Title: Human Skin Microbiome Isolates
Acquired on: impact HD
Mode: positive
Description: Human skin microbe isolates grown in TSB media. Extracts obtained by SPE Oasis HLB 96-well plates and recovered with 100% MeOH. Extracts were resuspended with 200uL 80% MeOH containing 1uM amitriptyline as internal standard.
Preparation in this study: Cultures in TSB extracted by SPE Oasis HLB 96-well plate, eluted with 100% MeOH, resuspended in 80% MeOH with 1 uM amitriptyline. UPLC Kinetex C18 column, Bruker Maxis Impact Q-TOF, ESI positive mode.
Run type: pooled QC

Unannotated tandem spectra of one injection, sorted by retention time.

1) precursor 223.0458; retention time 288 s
73.014   11; 98.948   7; 116.958   5; 130.976   11;
132.989   8; 148.991   6; 151.003   5; 162.949   6;
169.007   6; 170.990   7; 190.983   67; 191.984   8;
207.014   53; 208.995   100; 209.995   12; 210.992   13

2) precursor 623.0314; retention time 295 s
289.930   5; 331.943   10; 351.951   8; 353.948   4;
393.964   19; 413.971   13; 415.967   12; 455.984   18;
457.978   6; 475.989   23; 477.985   34; 540.004   95;
541.009   9; 558.014   30; 623.031   100

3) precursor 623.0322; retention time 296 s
125.966   5; 289.930   5; 331.944   10; 351.951   9;
353.947   6; 393.965   21; 413.970   12; 415.966   13;
455.983   19; 457.978   7; 475.989   19; 477.986   33;
540.004   97; 541.006   10; 558.014   34; 623.032   100

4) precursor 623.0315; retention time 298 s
125.965   4; 269.923   5; 289.931   6; 290.916   5;
291.926   4; 329.948   4; 331.944   11; 351.952   9;
373.956   4; 393.964   22; 395.961   4; 413.970   12;
415.967   13; 455.984   18; 457.978   7; 475.990   22;
477.985   37; 540.004   100; 541.008   9; 558.015   30;
559.020   4; 623.032   84

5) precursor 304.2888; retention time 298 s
91.024   94; 92.027   5; 212.221   100; 213.225   12;
256.255   2; 304.289   77

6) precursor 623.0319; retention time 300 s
125.966   5; 289.932   6; 291.926   4; 331.945   9;
351.951   9; 353.947   5; 393.964   20; 413.971   11;
415.967   12; 455.982   18; 457.979   6; 475.990   20;
477.985   36; 540.004   100; 541.006   10; 558.017   33;
623.032   100

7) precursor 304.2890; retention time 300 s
91.024   100; 92.029   7; 148.990   2; 212.221   81;
213.222   8; 214.229   2; 304.289   65

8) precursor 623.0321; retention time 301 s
289.931   6; 329.949   5; 331.945   10; 351.951   9;
393.964   22; 413.970   12; 415.965   13; 455.983   20;
457.979   6; 475.990   19; 477.985   39; 540.004   100;
541.007   11; 558.015   33; 623.031   93

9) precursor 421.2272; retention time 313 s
100.965   8; 112.962   19; 116.961   9; 130.977   51;
146.959   83; 148.988   32; 167.002   26; 203.025   13;
205.018   11; 221.037   24; 321.133   93; 322.138   16;
331.947   8; 393.958   10; 421.227   100

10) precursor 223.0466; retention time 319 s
130.976   7; 148.992   9; 151.003   10; 169.013   14;
190.982   39; 207.015   57; 208.016   10; 208.993   100;
209.996   8; 210.992   14

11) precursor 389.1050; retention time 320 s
148.990   2; 149.023   10; 167.034   10; 169.012   3;
207.015   18; 208.017   5; 208.995   4; 223.047   36;
224.048   9; 225.027   100; 226.027   20; 227.023   12;
228.009   2; 265.009   3; 266.986   2; 281.038   10;
282.039   4; 283.018   5; 285.000   5; 299.050   36;
300.053   11; 301.051   6

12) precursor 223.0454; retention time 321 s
130.978   11; 148.990   15; 190.982   83; 207.016   55;
208.995   100; 210.000   12

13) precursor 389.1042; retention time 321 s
148.989   3; 149.022   10; 167.034   14; 169.012   3;
207.015   21; 208.015   5; 208.993   4; 223.047   36;
224.048   8; 225.026   100; 226.028   21; 227.022   12;
243.038   2; 265.002   2; 266.983   4; 281.039   8;
282.040   2; 283.018   8; 284.996   4; 299.051   36;
300.052   11; 301.054   2

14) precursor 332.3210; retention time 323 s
91.024   78; 92.027   8; 148.990   4; 240.254   83;
241.255   18; 332.323   100

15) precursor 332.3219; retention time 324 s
91.024   94; 92.026   4; 240.254   100; 241.257   11;
332.320   76

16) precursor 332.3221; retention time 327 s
91.024   96; 148.990   7; 240.254   100; 241.258   14;
332.322   69

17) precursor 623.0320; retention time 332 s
125.966   4; 269.923   5; 287.935   5; 289.931   6;
290.916   5; 309.940   4; 331.945   14; 351.949   7;
353.947   6; 373.956   5; 393.964   25; 395.960   4;
413.971   17; 415.966   15; 455.984   18; 457.980   7;
475.990   25; 477.985   37; 540.003   100; 541.006   9;
558.015   33; 623.031   88

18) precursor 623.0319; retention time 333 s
269.922   4; 287.936   4; 289.931   7; 291.926   5;
331.945   11; 351.953   9; 353.948   5; 373.956   4;
393.965   22; 413.971   14; 415.967   15; 455.983   18;
457.979   6; 475.990   23; 477.985   34; 540.004   100;
541.007   10; 558.016   31; 623.031   87

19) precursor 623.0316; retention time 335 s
289.932   6; 290.917   5; 291.927   5; 331.944   12;
333.941   4; 351.952   9; 353.947   5; 373.959   4;
393.963   23; 395.957   4; 413.970   13; 415.967   13;
455.984   19; 457.981   7; 475.990   23; 477.985   36;
478.986   4; 540.004   100; 541.006   10; 558.016   31;
559.018   5; 623.032   86

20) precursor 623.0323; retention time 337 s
287.935   4; 289.932   8; 291.927   4; 329.947   4;
331.945   11; 333.941   4; 351.951   10; 353.946   5;
373.958   4; 393.964   21; 395.960   4; 413.971   16;
415.966   14; 455.983   19; 457.979   7; 475.991   20;
477.986   42; 540.004   100; 541.007   8; 558.016   30;
623.032   89

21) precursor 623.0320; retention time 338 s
125.966   4; 287.933   4; 289.931   6; 290.916   5;
311.937   5; 331.944   12; 351.952   8; 353.948   5;
393.964   22; 395.961   4; 413.970   14; 415.966   13;
455.983   18; 457.977   7; 475.989   22; 477.986   37;
540.004   100; 541.005   9; 558.015   31; 623.032   84

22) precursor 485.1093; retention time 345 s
485.108   100

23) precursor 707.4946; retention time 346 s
95.058   3; 123.091   3; 194.983   9; 207.195   3;
299.246   4; 300.256   3; 341.257   6; 510.459   3;
537.483   7; 538.488   5; 661.353   3; 704.480   3;
707.494   100

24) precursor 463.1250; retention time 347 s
73.014   4; 149.022   7; 167.033   7; 207.015   16;
223.047   55; 224.048   12; 225.027   90; 226.027   21;
227.022   10; 266.987   6; 281.039   28; 282.040   8;
283.022   10; 284.997   15; 285.998   3; 297.070   4;
299.050   100; 300.051   34; 301.048   14; 302.051   3;
355.061   9; 356.062   3

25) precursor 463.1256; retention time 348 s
149.022   7; 167.034   8; 207.014   17; 208.014   4;
223.047   51; 224.047   10; 225.026   97; 226.027   19;
227.021   9; 266.985   9; 281.039   26; 282.039   10;
283.021   8; 284.998   13; 285.997   5; 297.071   4;
299.050   100; 300.050   33; 301.049   12; 355.060   7;
356.062   3; 359.020   4

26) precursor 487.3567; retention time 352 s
485.108   14; 487.357   100

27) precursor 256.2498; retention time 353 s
88.045   14; 102.063   7; 116.079   6; 130.096   4;
158.129   4; 186.167   3; 256.249   100

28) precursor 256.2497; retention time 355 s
74.027   2; 83.054   2; 88.045   12; 95.055   3;
100.047   2; 102.061   8; 116.080   3; 130.098   4;
130.978   2; 144.114   2; 158.132   2; 200.176   2;
256.249   100

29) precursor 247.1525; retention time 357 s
81.037   4; 98.031   7; 107.032   8; 120.054   21;
124.061   100; 148.064   14; 149.066   8; 154.051   15;
165.092   7; 189.095   7

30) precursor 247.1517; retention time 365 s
93.042   5; 98.031   6; 107.031   10; 120.054   20;
124.061   100; 148.063   18; 154.050   17; 165.092   14

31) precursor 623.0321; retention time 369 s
269.925   5; 287.937   5; 289.931   8; 290.916   5;
291.928   5; 311.938   5; 329.946   5; 331.945   13;
351.952   8; 353.947   5; 393.963   24; 395.960   5;
413.972   18; 415.967   17; 455.983   21; 457.980   7;
475.989   23; 477.985   38; 540.005   100; 541.007   11;
558.016   35; 623.032   85

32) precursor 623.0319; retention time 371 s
287.934   4; 289.933   7; 290.915   5; 291.927   4;
331.943   12; 351.951   8; 353.946   6; 373.959   4;
393.963   22; 395.959   4; 413.969   15; 415.967   14;
455.982   18; 457.980   7; 475.989   23; 477.986   38;
540.004   100; 541.007   9; 558.015   33; 623.031   95

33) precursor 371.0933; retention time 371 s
73.014   26; 91.027   9; 149.021   5; 151.002   7;
167.034   12; 169.016   4; 225.025   5; 266.986   42;
267.986   11; 268.965   29; 269.963   6; 270.964   5;
281.037   11; 283.018   9; 284.998   100; 285.998   25;
286.997   12; 299.050   39; 300.049   11; 301.045   5;
303.006   15; 355.061   12

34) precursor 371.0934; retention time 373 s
73.014   25; 91.027   8; 149.021   12; 150.024   5;
167.033   9; 225.027   5; 250.952   4; 266.985   47;
267.986   9; 268.966   33; 269.966   7; 281.039   10;
283.018   12; 284.997   100; 285.998   22; 286.993   9;
299.050   31; 300.050   12; 301.046   9; 303.008   14;
355.060   5; 356.063   5

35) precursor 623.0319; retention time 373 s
125.965   5; 289.931   7; 331.944   11; 351.952   8;
353.946   4; 393.964   21; 413.973   14; 415.966   13;
455.983   20; 457.979   6; 475.989   18; 477.985   38;
540.004   97; 541.006   10; 558.016   29; 623.032   100

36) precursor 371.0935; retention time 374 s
73.014   23; 91.027   13; 149.021   7; 167.033   9;
250.955   5; 265.005   4; 266.985   51; 268.965   31;
269.965   8; 270.956   4; 281.038   12; 282.038   7;
283.020   18; 284.997   100; 285.998   22; 286.997   14;
299.049   50; 300.049   11; 301.051   7; 303.010   12;
304.004   4; 368.421   4

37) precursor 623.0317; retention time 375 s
269.924   4; 289.931   7; 291.926   5; 331.944   12;
333.939   5; 351.950   10; 373.955   6; 393.964   22;
395.958   5; 413.970   15; 415.967   14; 455.984   19;
457.980   7; 475.989   22; 477.986   41; 478.981   4;
540.004   100; 541.007   9; 558.015   33; 623.032   92

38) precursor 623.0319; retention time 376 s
287.933   4; 289.931   7; 290.915   4; 329.948   5;
331.944   13; 333.942   4; 351.951   7; 353.948   4;
373.958   4; 393.963   21; 395.963   4; 413.970   15;
415.968   13; 455.983   21; 457.976   5; 475.989   22;
477.985   38; 540.004   100; 541.006   9; 558.014   32;
623.032   85

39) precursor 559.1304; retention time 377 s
559.129   24; 559.416   100; 559.513   4

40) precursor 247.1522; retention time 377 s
98.031   8; 107.033   12; 120.055   13; 124.061   100;
125.064   6; 148.063   19; 149.070   4; 165.090   7;
189.092   6; 245.113   4

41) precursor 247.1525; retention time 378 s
83.029   5; 98.031   8; 107.033   7; 120.055   11;
124.062   100; 148.063   26; 154.052   16; 165.090   7

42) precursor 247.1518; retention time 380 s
83.030   8; 107.033   6; 120.056   9; 124.061   100;
125.063   4; 148.063   34; 154.051   6; 165.092   17;
190.098   4

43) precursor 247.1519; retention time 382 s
70.032   5; 98.032   8; 107.033   5; 111.998   3;
120.056   13; 124.061   100; 125.061   4; 148.063   28;
149.061   3; 154.051   7; 165.090   9; 189.094   3

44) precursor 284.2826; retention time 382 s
71.052   2; 88.045   11; 102.061   5; 114.064   2;
116.082   4; 130.101   3; 144.117   2; 186.164   3;
214.200   2; 242.234   2; 284.283   100

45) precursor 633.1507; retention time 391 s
223.047   4; 224.052   1; 225.041   1; 226.935   2;
266.987   1; 284.995   2; 287.001   2; 301.050   2;
303.015   1; 355.059   2; 356.055   2; 357.060   5;
358.058   1; 361.013   2; 631.460   2; 633.148   100

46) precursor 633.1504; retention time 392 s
223.047   2; 224.047   1; 225.029   1; 225.041   1;
226.027   1; 227.021   1; 281.039   1; 284.997   2;
286.000   1; 286.995   2; 299.052   2; 300.050   2;
301.048   2; 343.002   1; 355.061   3; 356.062   3;
357.060   5; 358.060   1; 359.019   1; 361.017   1;
431.080   1; 633.150   100

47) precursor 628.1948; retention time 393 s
73.014   7; 149.022   8; 223.048   53; 224.047   13;
225.027   23; 266.985   11; 281.039   13; 284.997   40;
285.998   13; 286.996   7; 299.050   53; 300.051   17;
301.047   7; 341.008   7; 355.062   100; 356.062   38;
357.058   22; 359.020   27; 360.020   8; 371.094   17;
372.093   8; 429.082   7

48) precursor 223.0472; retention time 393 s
91.027   5; 151.000   9; 169.015   6; 170.993   4;
188.966   3; 189.003   6; 190.982   51; 191.982   11;
192.979   8; 194.976   5; 196.957   8; 207.014   79;
208.015   12; 208.994   100; 209.994   9; 210.994   6;
214.968   4

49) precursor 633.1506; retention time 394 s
73.014   1; 167.035   1; 223.048   2; 224.048   1;
225.043   2; 227.026   1; 268.981   1; 283.037   1;
284.999   2; 286.000   1; 286.994   2; 299.050   2;
300.051   2; 301.049   3; 355.061   3; 356.063   2;
357.059   7; 358.060   1; 360.021   1; 361.018   2;
373.090   1; 633.150   100

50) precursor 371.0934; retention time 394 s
73.015   19; 91.027   6; 149.021   9; 167.034   6;
169.013   5; 225.027   7; 266.986   54; 267.988   5;
268.966   29; 269.966   9; 270.957   5; 281.038   12;
283.017   13; 284.997   100; 285.998   22; 286.998   11;
287.994   7; 299.050   40; 300.053   13; 301.048   5;
303.010   11; 355.065   9

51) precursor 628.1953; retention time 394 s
73.014   7; 223.047   54; 224.048   13; 225.027   32;
266.986   9; 281.039   13; 284.998   50; 285.999   13;
297.071   7; 299.051   54; 300.051   14; 301.048   9;
341.007   8; 355.061   100; 356.062   37; 357.058   25;
359.020   26; 360.022   10; 371.093   19; 372.095   9;
373.080   7; 429.084   8

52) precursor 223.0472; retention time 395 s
73.013   3; 118.970   3; 132.986   3; 151.001   6;
162.948   5; 169.015   6; 170.992   5; 176.970   3;
189.002   3; 190.982   69; 191.983   8; 192.978   7;
194.976   5; 196.954   3; 198.973   4; 207.015   74;
208.014   6; 208.994   100; 209.997   8; 210.991   12;
212.993   3; 214.973   2

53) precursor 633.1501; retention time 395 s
73.014   1; 167.034   1; 223.047   2; 224.047   1;
225.029   2; 227.023   1; 266.985   1; 284.998   2;
285.997   1; 286.996   2; 299.050   2; 300.051   1;
301.048   2; 355.060   3; 356.062   3; 357.060   6;
358.060   1; 360.020   1; 361.020   1; 372.091   1;
373.089   1; 633.150   100

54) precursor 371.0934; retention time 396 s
73.015   17; 91.026   9; 149.023   9; 151.000   6;
167.032   10; 169.014   7; 265.011   7; 266.985   40;
267.986   13; 268.964   40; 270.952   5; 278.959   5;
281.040   10; 282.040   6; 283.018   15; 284.997   100;
285.999   23; 286.992   14; 299.049   36; 300.050   14;
303.009   9; 355.061   10

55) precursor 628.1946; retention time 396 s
73.014   9; 167.035   8; 223.047   51; 224.048   12;
225.027   27; 266.986   13; 281.038   15; 284.997   45;
285.999   11; 286.996   7; 299.051   56; 300.051   16;
301.049   9; 341.009   7; 355.061   100; 356.062   39;
357.059   20; 359.020   25; 360.020   9; 371.092   16;
372.094   6; 429.082   9

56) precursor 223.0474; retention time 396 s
73.015   9; 96.908   4; 151.002   6; 155.954   3;
164.963   4; 169.013   8; 176.965   4; 188.998   4;
190.982   65; 191.983   12; 192.978   4; 194.978   4;
196.955   8; 207.015   54; 208.017   11; 208.994   100;
209.993   17; 210.993   6; 214.968   4

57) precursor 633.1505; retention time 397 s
73.014   2; 149.023   1; 223.047   4; 224.048   1;
225.028   5; 226.938   1; 227.023   1; 281.042   1;
284.996   3; 285.995   2; 286.995   3; 299.048   3;
300.051   2; 301.048   2; 355.062   5; 356.061   4;
357.059   6; 358.062   2; 359.019   1; 360.023   1;
361.017   3; 633.150   100

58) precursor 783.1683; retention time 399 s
109.074   2; 123.091   2; 124.973   3; 184.054   92;
185.057   3; 211.077   2; 223.046   1; 299.055   2;
325.205   2; 355.064   2; 356.066   2; 357.064   4;
523.470   18; 524.471   6; 525.468   1; 599.506   3;
600.505   3; 725.433   1; 780.555   6; 781.192   4;
781.560   3; 783.170   100

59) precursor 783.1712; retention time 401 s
73.015   1; 95.058   1; 111.088   1; 184.054   82;
185.054   7; 207.196   2; 223.050   3; 299.247   2;
301.045   2; 355.059   2; 357.061   2; 358.059   2;
429.082   2; 523.469   12; 524.475   5; 538.481   1;
599.502   6; 600.497   2; 780.562   3; 781.189   2;
781.557   3; 783.169   100

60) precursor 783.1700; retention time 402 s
73.015   1; 86.067   3; 184.054   91; 185.059   4;
198.952   1; 223.046   1; 281.034   1; 355.058   3;
356.064   1; 357.060   2; 523.472   14; 524.471   6;
537.480   2; 599.500   6; 600.503   3; 780.556   6;
781.203   3; 781.560   3; 783.169   100

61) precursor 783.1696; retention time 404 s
86.066   2; 124.972   2; 184.054   100; 185.056   4;
357.059   2; 393.286   1; 523.471   17; 524.478   5;
525.475   3; 538.481   2; 599.499   5; 600.506   2;
725.432   2; 780.559   4; 781.184   2; 781.492   1;
781.553   3; 783.169   64

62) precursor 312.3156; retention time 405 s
88.046   10; 102.063   8; 103.065   3; 228.216   3;
312.315   100

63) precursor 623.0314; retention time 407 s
289.932   5; 331.944   12; 333.939   4; 351.952   7;
353.946   5; 373.953   5; 393.965   19; 395.959   4;
413.970   12; 415.966   14; 455.984   21; 457.978   7;
475.989   23; 477.985   39; 478.980   5; 540.004   100;
541.003   11; 558.014   31; 623.031   93
